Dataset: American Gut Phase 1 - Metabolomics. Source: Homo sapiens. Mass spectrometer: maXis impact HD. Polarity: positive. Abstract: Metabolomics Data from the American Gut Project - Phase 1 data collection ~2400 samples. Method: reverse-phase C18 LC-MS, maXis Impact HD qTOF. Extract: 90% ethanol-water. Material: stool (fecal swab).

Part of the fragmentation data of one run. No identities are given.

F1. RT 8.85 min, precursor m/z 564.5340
264.268 1000
564.537 651
282.280 344
265.270 111
215.147 98
186.129 97
253.270 92
117.092 91
281.298 91
546.529 87
310.309 85
561.332 84
561.359 67
409.269 62
115.074 58
233.176 54
516.529 54
528.511 53
547.547 51
99.084 48
180.106 47
302.706 43

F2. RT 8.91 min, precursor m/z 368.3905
368.386 1000
355.068 112
312.826 72
91.053 62
366.370 62
123.114 53
111.114 49
152.068 43
276.097 42
351.343 42
349.331 38
161.137 32
200.214 30
236.065 30

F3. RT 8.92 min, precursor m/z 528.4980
528.501 1000
510.484 477
256.262 447
492.479 297
511.492 166
274.277 147
238.251 140
493.488 111
283.259 104
270.279 101
298.270 88
219.207 69
474.473 69
162.001 67
282.244 67
190.903 60
512.447 58
164.152 57
83.087 55
254.247 55
226.265 53
229.139 53

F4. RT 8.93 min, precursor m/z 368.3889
368.391 1000
366.377 141
256.264 99
349.296 93
183.188 86
86.097 76
123.078 76
83.085 71
187.113 68
250.171 68
242.256 66
270.277 63
144.017 61
157.098 61
179.178 58
278.243 58
103.124 53
172.141 53
294.317 53
257.259 45
259.243 40
366.138 40

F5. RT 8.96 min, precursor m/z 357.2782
357.275 1000
355.255 286
93.068 266
261.185 190
119.086 183
105.069 179
161.131 179
276.199 179
121.103 162
215.183 152
109.099 141
168.118 135
289.218 135
147.118 124
149.132 124
143.100 117
321.257 103
100.990 100
339.269 100
95.083 97
177.118 97
247.170 97

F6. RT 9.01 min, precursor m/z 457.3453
457.342 1000
187.049 167
455.270 144
157.086 105
217.118 91
412.149 88
351.268 78
90.062 75
172.014 75
454.424 62
440.178 56

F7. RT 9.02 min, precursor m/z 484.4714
466.462 1000
484.475 939
256.264 390
228.232 275
274.275 185
467.469 140
238.257 113
266.287 84
449.453 73
87.044 57
387.445 54
97.101 53
239.266 51
482.408 51
109.102 49
118.091 49
472.770 49
448.486 48
467.300 46
448.195 45
481.454 45
96.090 41

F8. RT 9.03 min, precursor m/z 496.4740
236.237 1000
98.983 988
478.458 491
494.569 378
250.251 360
479.465 272
457.348 241
224.244 162
461.462 102
435.362 94
254.248 92
267.167 92
460.462 92
494.490 88
237.240 82
264.273 82
459.992 80
153.162 74
264.185 74
170.051 68
491.087 67
278.294 63

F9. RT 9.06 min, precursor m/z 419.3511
153.054 1000
419.356 631
154.055 116
184.891 56
125.054 53
346.965 45
81.068 42
372.299 42
180.143 41
142.060 39
98.987 38
251.120 36
190.136 35
80.949 32
244.082 30
385.136 30
255.230 29
96.025 24

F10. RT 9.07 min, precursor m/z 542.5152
542.518 1000
524.507 681
270.279 280
165.092 243
540.404 197
240.271 181
87.043 158
238.251 141
252.267 128
523.313 128
109.077 115
300.241 102
524.407 102
197.123 99
254.241 99
256.270 99
430.384 99
191.896 95
192.087 95
264.272 95
417.249 95
525.524 95

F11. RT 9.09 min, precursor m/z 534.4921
516.478 1000
264.266 565
282.278 450
531.384 353
236.240 315
262.251 307
517.485 179
532.391 179
224.240 130
198.906 123
516.429 115
532.440 115
101.061 107
283.277 105
280.275 97
371.099 97
151.118 95
266.277 95
263.258 92
265.273 92
484.408 92
197.081 87

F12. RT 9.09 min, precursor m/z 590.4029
590.400 1000
310.310 214
587.558 182
588.897 182
117.092 159
588.403 154
175.135 112
186.127 89
166.130 87
175.120 87
305.266 87
578.406 87
334.235 85
377.994 85
567.351 80
267.177 74
588.528 74
476.308 72
587.503 72
532.244 70
115.060 68
235.185 68

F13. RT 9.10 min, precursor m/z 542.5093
542.510 1000
524.494 424
252.266 368
523.470 287
270.281 255
525.514 172
253.275 99
87.044 87
506.492 83
432.407 77
159.120 75
206.142 71
535.392 71
165.090 67
224.067 61
271.276 61
285.094 61
127.105 57
254.274 57
163.144 55
207.077 55
256.280 55

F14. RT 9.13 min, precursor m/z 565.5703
565.570 1000
310.310 946
282.279 901
299.306 393
311.315 296
283.281 207
281.292 138
327.337 134
563.384 121
312.317 93
117.090 88
121.098 86
328.340 82
562.536 78
563.536 76
185.116 74
309.325 74
390.068 73
284.153 69
547.560 63
115.071 61
176.132 61

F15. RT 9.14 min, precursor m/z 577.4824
577.484 1000
575.469 153
295.224 140
282.281 135
575.379 95
277.223 94
99.080 86
575.414 83
278.224 62
279.286 58
321.236 58
323.259 52
148.048 50
240.887 46
198.906 45
203.133 43
324.253 41
574.399 40
262.214 39
278.275 39
325.261 39
111.081 38

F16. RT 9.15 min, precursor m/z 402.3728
402.376 1000
150.090 160
400.279 138
400.316 107
123.082 104
400.390 80
400.110 78
340.191 75
162.099 70
400.363 68
174.126 56
151.095 51
385.302 51
400.229 51
133.094 39

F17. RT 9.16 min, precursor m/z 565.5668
565.568 1000
282.279 621
310.311 540
311.313 175
283.282 149
299.302 115
327.335 109
309.333 96
281.297 80
563.401 59
98.984 57
233.178 50
284.276 39
311.283 39
328.345 39
175.142 34
131.003 31
310.271 30
312.320 30
146.108 29
115.073 28
527.514 28

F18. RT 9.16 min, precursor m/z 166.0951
166.097 1000
124.087 651
125.080 53
84.043 36
85.047 30
149.083 29
83.061 28
84.059 28
132.068 26
122.063 25
148.077 21
148.094 20
107.047 17

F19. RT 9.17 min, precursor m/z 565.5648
282.279 1000
565.570 981
310.311 679
327.336 165
311.316 162
309.328 123
299.307 121
283.284 101
281.292 94
563.379 92
272.184 39
562.331 35
563.503 33
560.519 31
544.500 31
265.270 27
328.350 27
429.335 27
563.452 27
544.433 24
327.382 24
300.309 23

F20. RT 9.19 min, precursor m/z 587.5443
587.553 1000
117.092 277
175.128 137
305.256 115
558.003 101
566.491 100
184.974 73
584.458 73
283.286 59
429.332 56
79.056 54
429.384 54
456.450 54
567.502 54
253.276 53
101.070 51
252.262 50
569.552 48
583.897 47
585.932 45
122.102 44
308.295 44

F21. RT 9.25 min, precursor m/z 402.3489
402.348 1000
177.092 327
400.306 305
137.059 249
138.065 154
136.052 147
191.106 114
150.063 109
109.059 94
163.076 91
162.137 73
187.110 67
320.325 65
178.096 60
185.186 51
330.227 51
201.146 49
192.116 42
232.075 42
400.181 42
111.118 40
123.041 40

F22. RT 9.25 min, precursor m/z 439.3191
98.984 1000
173.022 172
437.193 102
116.996 83
100.987 68
437.239 67
423.419 60
177.114 57
270.309 47
87.048 45
387.413 45
153.163 43
84.084 39
227.200 39
318.851 35
80.972 33
195.176 33
132.987 32
240.158 31
397.337 31
113.131 29
267.167 29

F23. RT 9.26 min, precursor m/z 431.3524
431.353 1000
167.070 384
98.983 235
165.092 180
151.076 135
429.375 107
221.114 87
413.344 84
179.070 71
207.099 67
165.057 65
193.089 41
429.278 39
137.059 38
179.106 31
235.133 31
249.157 30
194.088 27
149.093 26
161.098 26
159.081 25
190.096 25

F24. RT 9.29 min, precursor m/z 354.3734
354.372 1000
335.272 59
83.091 54
88.075 54
249.236 53
296.159 49
91.058 48
149.095 39
352.315 39
125.097 35
161.091 35
175.150 33
293.093 33
294.154 33
336.284 30
293.131 26

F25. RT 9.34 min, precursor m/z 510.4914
492.478 1000
236.236 698
264.269 686
493.477 519
265.270 282
237.242 252
254.250 175
282.273 169
474.471 157
494.471 120
283.278 99
238.245 97
236.206 92
508.547 89
256.264 83
224.239 63
496.397 63
252.272 62
283.178 62
462.450 58
80.954 57
228.229 55

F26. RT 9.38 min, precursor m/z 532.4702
532.471 1000
101.068 52
529.369 23
491.716 22
179.106 19
335.221 17
175.129 16
488.395 16
100.078 15
169.042 14
264.261 14
253.272 14
518.188 14
529.842 14
102.073 13
384.243 12
249.140 12
340.389 12
505.329 12
530.372 11
249.193 10
265.179 10

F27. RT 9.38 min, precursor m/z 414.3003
414.301 1000
339.274 181
321.260 101
110.106 77
297.265 72
128.121 70
147.114 70
243.177 59
318.203 57
109.099 55
112.077 54
163.103 54
215.177 54
185.139 52
189.124 52
245.187 52
76.028 47
412.236 47
289.204 44
275.099 42
311.282 42
86.069 41

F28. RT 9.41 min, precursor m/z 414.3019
414.306 1000
189.127 95
339.260 84
215.181 82
119.088 80
76.038 78
252.158 71
263.152 71
135.119 69
412.207 69
187.144 67
137.101 62
304.195 62
201.162 60
412.270 60
243.202 58
191.127 55
311.275 55
379.302 55
111.079 51
168.967 51
407.453 51

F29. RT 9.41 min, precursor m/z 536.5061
519.496 1000
518.494 771
236.238 660
264.269 540
282.281 523
262.250 494
263.253 287
533.480 287
280.261 186
237.240 181
250.254 159
254.245 145
281.268 135
501.486 128
283.285 125
299.299 123
197.894 99
534.454 92
218.205 84
182.112 82
502.493 82
192.909 77

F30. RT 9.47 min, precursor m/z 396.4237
396.420 1000
271.124 82
235.128 57
171.126 56
172.173 51
326.349 51
184.109 44
272.124 42
326.246 41
284.290 39
380.295 39
85.102 38
324.264 38
228.237 36
356.058 36
195.120 34
200.137 33
243.212 33
394.211 33
333.219 28
377.015 26
393.128 26

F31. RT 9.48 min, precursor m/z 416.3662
416.367 1000
151.075 691
150.068 328
414.296 293
119.084 237
176.080 177
414.263 123
94.066 110
290.291 110
189.169 95
152.084 91
175.146 91
147.122 82
249.178 79
191.111 76
369.243 76
117.069 73
177.127 73
120.091 69
150.100 69
245.101 69
266.168 69

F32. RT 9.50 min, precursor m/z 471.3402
471.337 1000
468.402 111
203.106 72
104.991 71
253.108 71
248.203 67
111.067 65
468.543 56
469.415 54
247.969 51
175.032 47
251.047 47
409.331 47
468.313 47
177.094 45
468.367 45
411.335 40
262.874 38
261.979 36
426.060 36
427.385 36
451.329 33

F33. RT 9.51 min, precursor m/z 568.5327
550.522 1000
264.269 831
551.523 400
282.280 364
565.567 355
310.309 275
532.509 185
283.283 165
566.581 164
265.270 152
252.266 125
552.530 107
533.513 97
309.327 90
520.508 87
299.302 70
281.293 63
311.315 53
327.335 48
565.343 41
117.088 40
568.532 39

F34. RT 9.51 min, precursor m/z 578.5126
578.514 1000
575.391 102
165.090 84
576.419 83
576.366 65
520.365 45
201.122 37
296.262 37
220.114 36
281.286 36
349.313 36
249.255 33
558.577 33
293.261 31
148.087 28
102.072 27
226.129 27
303.068 27
576.323 27
272.963 26
557.454 26
558.529 26

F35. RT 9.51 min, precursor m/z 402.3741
402.374 1000
400.317 145
400.274 138
369.359 98
150.075 79
235.245 79
95.085 74
97.104 74
123.118 71
296.331 69
190.166 61
257.228 61
121.102 59
83.081 54
300.277 54
165.059 52
175.156 52
385.194 52
259.149 49
400.378 49
232.068 47
316.967 47

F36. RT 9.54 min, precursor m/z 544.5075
264.270 1000
544.512 525
479.319 265
262.251 164
265.272 164
253.272 156
283.281 134
282.282 131
527.506 126
252.265 121
541.561 110
526.514 91
147.091 86
108.090 83
412.285 80
515.511 80
426.366 75
481.324 75
312.305 72
93.071 70
116.072 70
207.878 67

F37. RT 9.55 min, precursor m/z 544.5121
544.511 1000
264.269 796
265.271 441
282.282 241
252.266 235
526.502 183
527.471 172
542.515 172
263.256 166
479.324 120
262.253 115
525.509 106
542.391 97
457.350 95
271.100 92
541.528 92
140.105 89
237.223 83
485.128 83
280.257 80
524.248 80
327.111 77

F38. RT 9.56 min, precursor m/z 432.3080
98.984 1000
414.300 701
163.109 154
339.268 154
415.301 127
177.092 112
267.168 110
225.164 100
167.070 95
175.146 91
165.090 89
116.994 87
221.108 83
81.070 81
429.277 75
430.255 70
215.183 68
119.084 66
430.372 66
134.103 64
191.145 62
429.378 62

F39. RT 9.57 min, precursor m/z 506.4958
264.269 1000
506.494 588
503.292 474
250.258 178
488.490 173
252.272 148
399.248 136
118.846 128
236.238 100
457.284 100
190.015 97
265.240 97
228.232 86
282.270 86
504.395 86
162.996 81
234.141 81
111.116 78
388.847 75
83.084 70
278.279 70
414.278 70

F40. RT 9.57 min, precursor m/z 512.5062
512.505 1000
494.491 603
495.495 238
256.265 191
257.266 106
238.254 84
274.272 83
226.253 62
496.505 59
258.268 45
284.296 37
267.281 35
510.404 35
288.143 32
95.088 31
398.381 31
285.222 29
228.244 28
254.287 28
147.115 27
358.156 26
476.481 26

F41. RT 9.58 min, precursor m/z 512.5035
494.493 1000
512.505 1000
256.263 720
495.497 378
238.253 226
284.293 169
496.503 125
266.287 124
257.268 100
476.483 94
274.275 90
239.257 77
228.233 73
302.304 62
81.070 42
95.084 39
212.240 36
123.114 34
221.140 32
510.395 32
229.232 31
267.025 31

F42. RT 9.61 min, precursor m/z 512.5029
494.491 1000
512.505 904
256.262 433
495.495 234
238.255 201
284.297 111
496.507 99
476.479 98
266.284 90
275.274 89
257.267 85
165.092 76
267.302 66
166.103 59
98.062 56
111.081 56
271.266 51
228.226 50
254.249 49
302.311 49
509.276 48
95.085 45

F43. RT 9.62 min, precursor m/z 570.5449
552.536 1000
570.550 816
284.294 635
534.516 324
553.540 314
268.261 215
266.290 212
312.309 167
264.266 150
551.497 147
554.543 136
258.163 133
95.082 113
162.100 113
267.290 113
535.525 109
134.999 102
87.044 96
310.289 96
266.248 92
552.270 92
567.905 92

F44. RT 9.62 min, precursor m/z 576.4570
576.464 1000
573.412 136
573.366 133
296.273 106
98.101 100
573.281 100
574.376 100
323.302 97
428.268 97
145.140 94
454.316 91
507.471 82
541.641 82
117.094 79
280.299 76
297.187 76
534.485 76
240.983 67
299.192 67
97.052 64
234.223 64
572.545 58

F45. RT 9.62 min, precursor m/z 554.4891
264.267 1000
536.510 405
312.250 364
282.278 324
252.270 229
518.492 209
237.221 164
537.507 145
313.254 136
265.278 117
266.273 112
371.110 112
331.271 98
237.244 95
530.351 90
551.412 88
519.505 86
135.121 83
115.078 81
394.227 79
551.825 79
225.066 76

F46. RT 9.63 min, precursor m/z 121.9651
121.966 1000
108.956 82

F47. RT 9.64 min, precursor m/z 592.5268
592.531 1000
555.435 161
556.432 131
571.512 119
264.269 109
590.544 106
589.354 82
309.333 80
590.402 80
589.894 79
310.308 74
590.366 65
589.435 64
80.946 59
572.516 59
589.712 59
589.557 55
219.206 54
567.632 50
262.256 49
133.056 47
590.059 47

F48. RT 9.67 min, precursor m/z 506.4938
250.252 1000
506.495 570
503.283 251
251.256 210
264.273 205
504.280 114
488.478 72
238.251 71
89.057 64
268.264 64
477.488 58
504.352 52
340.324 50
504.532 50
457.276 48
239.259 45
81.065 39
236.226 39
503.338 37
157.125 34
144.072 33
189.114 32

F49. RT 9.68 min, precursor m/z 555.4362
555.429 1000
553.339 179
133.088 130
396.417 130
355.060 127
223.067 103
400.752 98
203.101 92
553.253 84
357.086 73
536.438 73
463.329 70
96.919 68
254.252 68
262.262 68
391.369 68
217.112 65
371.107 62
529.188 62
225.113 57
299.062 57
341.009 57

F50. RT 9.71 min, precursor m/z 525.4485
525.450 1000
250.253 264
506.492 187
522.597 121
523.285 81
523.323 72
506.531 68
268.255 56
342.241 53
238.256 52
283.282 50
485.356 50
488.482 50
77.039 49
251.257 49
95.058 47
508.493 46
98.058 44
509.419 44
190.907 41
95.080 38
203.180 38

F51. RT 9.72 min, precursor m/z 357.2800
355.238 1000
247.137 902
175.147 882
313.152 746
355.281 746
221.149 726
191.170 706
121.108 686
135.114 589
187.149 569
109.103 529
203.189 490
301.219 490
161.134 471
105.068 451
173.135 451
295.224 451
154.080 412
183.113 412
251.128 412
275.201 392
211.147 373

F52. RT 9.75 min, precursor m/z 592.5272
592.528 1000
589.371 181
280.137 89
589.443 83
590.346 80
589.543 78
578.511 70
473.273 60
590.422 60
192.119 56
589.297 56
590.479 56
276.259 54
167.086 52
177.083 52
252.266 52
572.581 50
532.309 48
571.299 48
264.268 46
572.516 46
90.974 44

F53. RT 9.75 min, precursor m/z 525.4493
525.449 1000
522.588 146
465.253 98
523.290 78
250.252 66
134.105 57
523.417 53
190.905 48
133.098 45
284.823 45
523.598 41
508.517 39
230.990 36
355.204 36
375.181 36
486.969 36
404.349 35
416.894 35
239.115 33
239.245 33
485.345 33
506.432 33

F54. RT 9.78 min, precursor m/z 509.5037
254.247 1000
509.510 663
282.277 468
283.281 316
271.278 138
299.302 135
256.268 119
506.447 99
237.224 96
133.087 85
507.319 85
299.334 80
255.256 73
300.319 71
309.323 71
253.262 60
311.327 55
467.396 55
489.409 55
227.220 53
311.271 53
272.283 50

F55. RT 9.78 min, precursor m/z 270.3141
270.312 1000
86.106 95
85.101 80
230.141 68
148.087 47
225.112 41
139.084 38
254.247 38
268.257 36
227.253 30
187.093 29

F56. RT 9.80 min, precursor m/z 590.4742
590.477 1000
587.544 348
588.552 261
201.096 98
570.518 96
203.106 92
588.406 92
587.411 86
588.904 75
280.133 61
326.136 61
574.454 59
571.515 57
588.307 55
252.165 53
365.021 53
162.113 51
264.263 51
403.361 51
247.247 49
467.350 49
588.466 49

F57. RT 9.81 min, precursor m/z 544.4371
544.438 1000
101.069 116
479.317 110
165.091 88
217.110 73
279.146 71
151.080 60
498.434 57
83.087 52
138.099 45
190.091 42
292.970 42
149.094 40
231.122 40
134.060 39
178.085 39
445.378 39
284.301 37
250.141 35
267.068 35
283.264 35
427.343 35

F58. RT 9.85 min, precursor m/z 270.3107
270.314 1000
85.108 43
127.146 41
230.138 30
101.072 25
231.161 24
195.891 22
128.062 20

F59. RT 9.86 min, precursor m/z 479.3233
479.325 1000
98.985 202
431.352 159
311.139 136
346.998 116
477.433 94
436.962 82
124.940 77
121.101 74
254.051 74
432.360 74
443.327 74
325.162 71
122.062 68
432.327 68
283.161 65
194.093 62
308.189 62
85.029 60
307.210 60
465.219 60
292.232 54

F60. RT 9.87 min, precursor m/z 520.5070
264.268 1000
520.513 511
479.322 354
517.344 264
265.272 186
297.067 123
403.259 123
282.278 117
253.277 111
98.974 105
180.089 105
250.263 96
115.110 90
101.057 81
518.385 81
191.011 78
229.051 78
299.063 78
390.720 75
480.330 75
211.910 72
518.332 72
